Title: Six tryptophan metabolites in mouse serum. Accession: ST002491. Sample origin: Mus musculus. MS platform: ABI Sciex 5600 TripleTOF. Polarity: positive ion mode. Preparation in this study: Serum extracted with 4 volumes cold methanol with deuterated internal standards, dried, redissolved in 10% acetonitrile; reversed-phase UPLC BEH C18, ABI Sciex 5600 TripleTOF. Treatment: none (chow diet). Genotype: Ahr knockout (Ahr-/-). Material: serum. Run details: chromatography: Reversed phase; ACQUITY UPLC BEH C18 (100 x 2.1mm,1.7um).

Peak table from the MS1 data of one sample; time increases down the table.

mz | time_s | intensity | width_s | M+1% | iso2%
433.2451 | 1067 | 6.7e2 | 31 | - | -
864.5651 | 1067 | 6.2e2 | 39 | - | -
882.5655 | 1067 | 6.1e2 | 34 | - | -
842.5843 | 1067 | 4.3e2 | 31 | - | -
907.5688 | 1067 | 3.8e2 | 28 | - | -
83.9965 | 1070 | 1.1e3 | 303 | - | -
769.5923 | 1070 | 1.0e3 | 21 | - | -
640.4980 | 1070 | 9.2e2 | 21 | - | -
869.5347 | 1070 | 8.6e2 | 44 | - | -
705.5815 | 1070 | 4.8e2 | 34 | - | -
768.5453 | 1070 | 4.8e2 | 41 | - | -
339.1789 | 1070 | 4.4e2 | 10 | - | -
824.6502 | 1072 | 1.2e3 | 28 | - | -
798.5604 | 1072 | 9.7e2 | 54 | - | -
793.5529 | 1072 | 9.4e2 | 60 | - | -
387.1617 | 1072 | 5.9e2 | 21 | - | -
941.6939 | 1072 | 5.8e2 | 28 | - | -
840.9428 | 1072 | 5.8e2 | 21 | - | -
122.0959 | 1075 | 1.1e3 | 181 | - | -
814.5554 | 1075 | 1.1e3 | 21 | - | -
906.5669 | 1075 | 1.1e3 | 34 | - | -
663.4547 | 1075 | 1.0e3 | 34 | - | -
836.0281 | 1075 | 9.0e2 | 18 | - | -
773.5581 | 1075 | 8.1e2 | 16 | - | -
901.7021 | 1075 | 6.1e2 | 18 | - | -
908.4925 | 1075 | 5.5e2 | 26 | - | -
871.5555 | 1075 | 5.1e2 | 21 | - | -
858.5778 | 1078 | 1.2e3 | 10 | - | -
553.4014 | 1078 | 7.0e2 | 18 | - | -
742.5339 | 1078 | 4.6e2 | 21 | - | -
383.3264 | 1078 | 3.8e2 | 16 | - | -
913.8513 | 1080 | 1.3e3 | 10 | - | -
742.5787 | 1080 | 1.0e3 | 23 | - | -
892.5843 | 1080 | 9.5e2 | 26 | - | -
441.2077 | 1080 | 8.3e2 | 28 | - | -
870.6052 | 1080 | 6.5e2 | 13 | - | -
243.8838 | 1080 | 4.3e2 | 88 | - | -
870.5474 | 1083 | 1.2e3 | 73 | - | -
743.5718 | 1083 | 1.1e3 | 31 | - | -
617.5112 | 1083 | 9.1e2 | 104 | - | -
754.5348 | 1085 | 1.4e3 | 34 | - | -
761.5902 | 1085 | 1.3e3 | 28 | - | -
827.6248 | 1085 | 1.3e3 | 26 | - | -
319.1614 | 1085 | 1.2e3 | 106 | - | -
687.5489 | 1085 | 1.1e3 | 49 | - | -
835.0254 | 1085 | 9.3e2 | 26 | - | -
817.0417 | 1085 | 9.3e2 | 21 | - | -
810.5322 | 1085 | 8.7e2 | 36 | - | -
818.0680 | 1085 | 8.6e2 | 31 | - | -
925.7040 | 1085 | 8.1e2 | 52 | - | -
664.4528 | 1085 | 7.4e2 | 36 | - | -
930.5702 | 1085 | 6.1e2 | 39 | - | -
826.6224 | 1088 | 1.2e3 | 28 | - | -
211.1705 | 1088 | 1.2e3 | 10 | - | -
397.1815 | 1088 | 1.1e3 | 26 | - | -
825.5432 | 1088 | 9.7e2 | 18 | - | -
493.3882 | 1088 | 9.3e2 | 26 | - | -
892.8717 | 1088 | 9.1e2 | 18 | - | -
857.5699 | 1088 | 8.4e2 | 31 | - | -
840.6392 | 1088 | 8.3e2 | 39 | - | -
228.1954 | 1088 | 8.1e2 | 93 | - | -
197.1535 | 1088 | 7.7e2 | 13 | - | -
798.5642 | 1090 | 1.4e3 | 10 | - | -
803.5906 | 1090 | 1.2e3 | 36 | - | -
98.9610 | 1090 | 7.3e2 | 117 | - | -
663.4933 | 1090 | 7.2e2 | 28 | - | -
69.9933 | 1090 | 4.2e2 | 28 | - | -
864.5871 | 1093 | 1.4e3 | 21 | - | -
507.3630 | 1093 | 9.5e2 | 10 | - | -
768.5563 | 1093 | 8.1e2 | 16 | - | -
402.7790 | 1093 | 6.0e2 | 16 | - | -
836.9020 | 1096 | 1.3e3 | 26 | - | -
309.1280 | 1096 | 8.2e2 | 23 | - | -
577.5173 | 1096 | 8.0e2 | 52 | - | -
685.4378 | 1098 | 1.0e3 | 26 | - | -
496.4175 | 1098 | 8.1e2 | 26 | - | -
796.5785 | 1098 | 6.9e2 | 26 | - | -
838.1536 | 1098 | 5.7e2 | 18 | - | -
143.9585 | 1098 | 4.6e2 | 18 | - | -
755.5421 | 1098 | 4.3e2 | 16 | - | -
385.3393 | 1101 | 7.3e2 | 16 | - | -
836.5212 | 1101 | 6.3e2 | 13 | - | -
839.5151 | 1101 | 6.0e2 | 21 | - | -
701.4613 | 1101 | 5.8e2 | 16 | - | -
501.3762 | 1103 | 1.2e3 | 28 | - | -
907.5659 | 1103 | 1.2e3 | 26 | - | -
791.6334 | 1103 | 1.1e3 | 18 | - | -
836.6570 | 1103 | 1.1e3 | 21 | - | -
840.5805 | 1103 | 1.0e3 | 28 | - | -
849.5400 | 1103 | 8.3e2 | 21 | - | -
864.6424 | 1103 | 7.9e2 | 54 | - | -
522.3512 | 1103 | 7.7e2 | 18 | - | -
853.5514 | 1103 | 7.1e2 | 13 | - | -
433.7481 | 1103 | 4.9e2 | 28 | - | -
807.5129 | 1106 | 1.3e3 | 16 | - | -
801.5753 | 1106 | 1.3e3 | 34 | - | -
705.5432 | 1106 | 6.3e2 | 13 | - | -
742.5660 | 1109 | 1.1e3 | 44 | - | -
816.6212 | 1109 | 8.1e2 | 18 | - | -
826.6319 | 1111 | 1.2e3 | 13 | - | -
663.4526 | 1111 | 1.1e3 | 16 | - | -
841.5711 | 1111 | 9.2e2 | 13 | - | -
823.5774 | 1111 | 8.3e2 | 18 | - | -
800.5435 | 1111 | 8.3e2 | 16 | - | -
452.3885 | 1111 | 7.1e2 | 18 | - | -
769.6053 | 1111 | 4.8e2 | 26 | - | -
764.5572 | 1114 | 1.3e3 | 16 | - | -
617.5092 | 1114 | 1.0e3 | 26 | - | -
847.5554 | 1116 | 1.2e3 | 65 | - | -
309.1317 | 1116 | 9.6e2 | 44 | - | -
820.5847 | 1116 | 9.6e2 | 16 | - | -
506.3629 | 1116 | 6.6e2 | 18 | - | -
772.5555 | 1119 | 1.3e3 | 13 | - | -
814.5441 | 1119 | 1.2e3 | 41 | - | -
816.6332 | 1119 | 1.1e3 | 28 | - | -
870.5507 | 1119 | 1.0e3 | 18 | - | -
319.1587 | 1119 | 9.6e2 | 21 | - | -
387.1630 | 1119 | 9.5e2 | 34 | - | -
871.8829 | 1119 | 8.1e2 | 31 | - | -
502.3303 | 1119 | 7.3e2 | 39 | - | -
445.2538 | 1119 | 5.4e2 | 16 | - | -
403.7915 | 1119 | 5.1e2 | 23 | - | -
378.7809 | 1122 | 1.3e3 | 31 | - | -
844.5178 | 1122 | 1.2e3 | 31 | - | -
836.5209 | 1122 | 1.1e3 | 23 | - | -
827.6017 | 1122 | 1.1e3 | 34 | - | -
717.5608 | 1122 | 9.6e2 | 23 | - | -
819.5429 | 1122 | 8.5e2 | 18 | - | -
839.6434 | 1122 | 7.3e2 | 21 | - | -
829.0415 | 1124 | 1.4e3 | 16 | - | -
760.5796 | 1124 | 1.2e3 | 16 | - | -
816.6880 | 1124 | 1.2e3 | 16 | - | -
868.5189 | 1124 | 1.1e3 | 21 | - | -
768.5441 | 1124 | 6.8e2 | 28 | - | -
814.0327 | 1124 | 6.6e2 | 13 | - | -
706.5273 | 1127 | 8.8e2 | 21 | - | -
898.4680 | 1127 | 8.0e2 | 8 | - | -
126.9601 | 1127 | 7.5e2 | 78 | - | -
831.0630 | 1127 | 5.7e2 | 28 | - | -
806.0008 | 1129 | 1.4e3 | 23 | - | -
866.5753 | 1129 | 1.3e3 | 21 | - | -
838.5602 | 1129 | 1.3e3 | 23 | 83 | -
908.4881 | 1129 | 1.1e3 | 28 | - | -
800.5192 | 1129 | 9.2e2 | 26 | - | -
397.1831 | 1129 | 9.2e2 | 31 | - | -
913.8495 | 1129 | 8.8e2 | 8 | - | -
69.9938 | 1129 | 4.2e2 | 36 | - | -
840.6446 | 1132 | 1.2e3 | 16 | - | -
772.5403 | 1132 | 1.2e3 | 16 | 54 | -
824.6563 | 1132 | 9.5e2 | 39 | - | -
410.7633 | 1132 | 9.2e2 | 39 | - | -
136.1135 | 1132 | 3.5e2 | 28 | - | -
813.5440 | 1134 | 1.2e3 | 28 | - | -
886.5131 | 1134 | 1.1e3 | 34 | - | -
430.2481 | 1134 | 1.1e3 | 28 | - | -
845.5335 | 1134 | 1.0e3 | 23 | - | -
836.5439 | 1134 | 7.9e2 | 16 | - | -
481.7068 | 1134 | 4.7e2 | 26 | - | -
108.0796 | 1134 | 4.3e2 | 21 | - | -
430.7463 | 1137 | 1.1e3 | 57 | 44 | -
435.7678 | 1137 | 1.0e3 | 31 | - | -
319.1637 | 1137 | 5.6e2 | 21 | - | -
399.3098 | 1137 | 3.6e2 | 21 | - | -
787.6031 | 1140 | 1.3e3 | 16 | - | -
816.8176 | 1140 | 1.3e3 | 21 | - | -
765.5157 | 1140 | 1.1e3 | 10 | - | -
820.5610 | 1140 | 1.1e3 | 18 | - | -
430.3726 | 1140 | 9.8e2 | 31 | - | -
825.5271 | 1140 | 8.5e2 | 26 | - | -
805.6187 | 1140 | 8.4e2 | 18 | - | -
704.4844 | 1140 | 8.2e2 | 18 | - | -
729.5845 | 1142 | 1.3e3 | 21 | - | -
791.5452 | 1142 | 1.2e3 | 13 | - | -
839.6317 | 1142 | 1.2e3 | 21 | - | -
794.5600 | 1142 | 9.0e2 | 13 | - | -
408.3054 | 1142 | 7.0e2 | 8 | - | -
415.7721 | 1142 | 6.8e2 | 21 | - | -
837.8995 | 1142 | 6.4e2 | 28 | - | -
213.1102 | 1142 | 6.1e2 | 36 | - | -
621.2996 | 1145 | 1.2e3 | 16 | - | -
803.6059 | 1145 | 1.1e3 | 34 | - | -
124.0863 | 1145 | 1.0e3 | 39 | - | -
371.3566 | 1145 | 9.9e2 | 26 | - | -
892.8729 | 1145 | 9.9e2 | 47 | - | -
407.3430 | 1145 | 7.5e2 | 16 | - | -
824.5800 | 1147 | 1.1e3 | 18 | - | -
846.5542 | 1147 | 1.0e3 | 16 | - | -
905.4684 | 1147 | 8.3e2 | 21 | - | -
639.4957 | 1147 | 6.6e2 | 16 | - | -
430.2428 | 1147 | 6.5e2 | 26 | - | -
307.2640 | 1150 | 8.8e2 | 10 | - | -
335.1298 | 1150 | 3.6e2 | 21 | - | -
331.2627 | 1153 | 1.2e3 | 13 | - | -
643.2778 | 1153 | 7.2e2 | 16 | - | -
61.0393 | 1153 | 2.5e2 | 31 | - | -
243.8846 | 1160 | 2.3e2 | 18 | - | -
185.1145 | 1163 | 1.5e2 | 13 | - | -
245.8561 | 1163 | 1.3e2 | 18 | - | -
90.5068 | 1163 | 9.8e1 | 31 | - | -
240.8868 | 1163 | 6.8e1 | 13 | - | -
